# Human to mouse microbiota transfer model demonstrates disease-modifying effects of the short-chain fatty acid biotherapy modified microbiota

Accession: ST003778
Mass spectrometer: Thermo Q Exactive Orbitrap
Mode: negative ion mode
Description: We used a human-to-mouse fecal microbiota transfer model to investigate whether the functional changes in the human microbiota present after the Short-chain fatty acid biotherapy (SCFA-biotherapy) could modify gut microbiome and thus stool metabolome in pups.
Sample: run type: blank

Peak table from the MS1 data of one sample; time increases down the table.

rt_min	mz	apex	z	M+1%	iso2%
14.02	346.388	3.6e4	-	-	-
14.04	501.822	7.1e4	-	-	-
14.04	418.356	4.8e4	-	-	-
14.04	212.835	3.9e4	-	-	-
14.04	698.740	3.8e4	-	-	-
14.04	821.711	3.8e4	-	-	-
14.04	546.309	3.4e4	-	-	-
14.06	595.782	8.0e4	-	-	-
14.06	197.938	3.9e4	-	-	-
14.06	624.771	3.0e4	-	-	-
14.06	187.061	3.0e4	-	-	-
14.06	113.036	2.9e4	-	-	-
14.07	554.804	5.3e4	-	-	-
14.07	608.788	3.2e4	-	-	-
14.09	615.777	5.5e4	-	-	-
14.09	399.369	3.9e4	-	-	-
14.09	555.805	3.6e4	-	-	-
14.10	542.799	1.0e5	-	-	-
14.10	701.745	5.6e4	-	-	-
14.10	190.051	4.0e4	-	-	-
14.10	694.757	4.0e4	-	-	-
14.10	453.334	3.7e4	-	-	-
14.10	532.805	3.4e4	-	-	-
14.12	493.327	4.5e4	-	-	-
14.12	426.855	3.6e4	-	-	-
14.12	552.799	3.0e4	-	-	-
14.14	584.787	6.5e4	-	-	-
14.14	607.785	6.4e4	-	-	-
14.14	698.738	5.0e4	-	-	-
14.14	125.036	4.4e4	-	-	-
14.14	535.812	3.8e4	-	-	-
14.15	553.796	8.0e4	-	-	-
14.15	668.761	6.3e4	-	-	-
14.15	431.857	4.5e4	-	-	-
14.15	173.045	3.2e4	-	-	-
14.17	540.806	7.8e4	-	-	-
14.17	301.893	5.5e4	-	-	-
14.17	396.859	3.6e4	-	-	-
14.17	452.849	3.4e4	-	-	-
14.17	91.022	3.2e4	-	-	-
14.20	378.871	8.0e4	-	-	-
14.20	425.841	7.5e4	-	-	-
14.20	354.377	7.0e4	-	-	-
14.20	100.997	6.5e4	-	-	-
14.20	365.884	5.7e4	-	-	-
14.20	94.987	3.4e4	-	-	-
14.21	373.875	5.6e4	-	-	-
14.21	468.826	4.6e4	-	-	-
14.21	634.759	4.1e4	-	-	-
14.21	444.824	3.9e4	-	-	-
14.21	423.848	3.6e4	-	-	-
14.21	317.883	3.5e4	-	-	-
14.23	140.919	9.7e4	-	-	-
14.23	603.770	6.6e4	-	-	-
14.23	354.874	6.5e4	-	-	-
14.23	407.359	5.5e4	-	-	-
14.23	362.876	5.5e4	-	-	-
14.23	325.891	5.3e4	-	-	-
14.23	493.829	5.0e4	-	-	-
14.23	785.716	3.5e4	-	-	-
14.25	481.830	7.7e4	-	-	-
14.25	752.728	4.6e4	-	-	-
14.25	638.767	4.5e4	-	-	-
14.25	563.795	4.3e4	-	-	-
14.25	395.351	2.9e4	-	-	-
14.26	509.812	8.7e4	-	-	-
14.26	616.777	3.3e4	-	-	-
14.28	448.842	7.4e4	-	-	-
14.28	634.761	4.2e4	-	-	-
14.28	605.780	4.2e4	-	-	-
14.28	114.902	3.8e4	-	-	-
14.28	228.914	3.7e4	-	-	-
14.28	199.134	3.6e4	-	-	-
14.28	608.788	3.5e4	-	-	-
14.28	138.056	3.4e4	-	-	-
14.28	499.815	2.9e4	-	-	-
14.29	645.754	5.6e4	-	-	-
14.29	458.858	3.6e4	-	-	-
14.29	163.061	3.2e4	-	-	-
14.29	119.050	3.1e4	-	-	-
14.29	468.329	3.0e4	-	-	-
14.29	112.040	2.9e4	-	-	-
14.31	206.938	9.0e4	-	-	-
14.31	774.721	4.4e4	-	-	-
14.31	709.734	4.0e4	-	-	-
14.31	502.822	3.8e4	-	-	-
14.31	115.004	3.4e4	-	-	-
14.31	87.045	3.3e4	-	-	-
14.33	313.903	4.9e4	-	-	-
14.33	293.906	3.7e4	-	-	-
14.33	176.817	3.4e4	-	-	-
14.33	748.715	3.1e4	-	-	-
14.33	449.344	2.9e4	-	-	-
14.34	387.861	3.9e4	-	-	-
14.34	460.839	3.8e4	-	-	-
14.36	623.764	4.9e4	-	-	-
14.36	666.751	4.2e4	-	-	-
14.36	221.800	3.8e4	-	-	-
14.36	552.797	3.5e4	-	-	-
14.36	100.998	3.4e4	-	-	-
